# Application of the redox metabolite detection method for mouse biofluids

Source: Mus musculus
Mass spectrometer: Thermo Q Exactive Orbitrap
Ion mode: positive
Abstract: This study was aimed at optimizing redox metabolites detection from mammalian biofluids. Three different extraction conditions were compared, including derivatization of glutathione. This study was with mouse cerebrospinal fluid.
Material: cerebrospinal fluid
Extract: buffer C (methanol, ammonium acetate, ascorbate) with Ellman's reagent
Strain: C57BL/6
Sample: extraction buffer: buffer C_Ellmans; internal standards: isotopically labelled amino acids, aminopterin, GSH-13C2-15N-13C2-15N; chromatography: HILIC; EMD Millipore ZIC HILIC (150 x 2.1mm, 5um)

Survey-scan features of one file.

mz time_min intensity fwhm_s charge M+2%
483.408 0.82 2.5e4 24 - -
74.105 0.87 2.4e4 24 - -
792.705 0.89 4.0e4 104 - -
289.273 0.89 2.7e4 18 - -
797.740 0.92 4.0e4 99 - -
172.141 0.92 2.6e4 45 - -
169.086 0.92 2.4e4 26 - -
74.080 0.94 9.0e4 6 - -
616.477 0.94 3.8e4 78 - -
520.485 0.94 2.9e4 38 - -
74.060 0.94 2.2e4 18 - -
118.065 0.94 2.1e4 26 - -
682.596 0.97 3.9e4 96 - -
752.513 0.97 3.5e4 35 - -
346.310 0.97 3.5e4 57 - -
279.180 0.97 3.1e4 8 - -
417.040 0.97 3.1e4 38 - -
131.118 0.97 2.8e4 26 - -
527.434 0.97 2.5e4 14 - -
392.373 0.97 2.4e4 18 - -
229.199 0.97 2.3e4 12 - -
560.415 0.97 2.2e4 12 - -
80.049 0.97 2.1e4 15 - -
280.104 0.99 3.0e4 66 - -
109.101 0.99 2.4e4 11 - -
304.899 0.99 2.2e4 20 - -
710.627 1.02 2.6e4 45 - -
411.178 1.02 2.6e4 32 - -
185.154 1.02 2.5e4 29 - -
782.720 1.04 4.2e4 60 - -
160.120 1.04 2.7e4 30 - -
337.296 1.07 3.8e4 77 - -
157.122 1.07 2.5e4 38 - -
439.382 1.09 2.7e4 8 - -
376.059 1.09 2.1e4 11 - -
211.169 1.12 3.2e4 45 - -
193.122 1.12 2.4e4 65 - -
118.086 1.12 2.4e4 8 - -
685.616 1.14 2.9e4 8 - -
289.273 1.14 2.7e4 17 - -
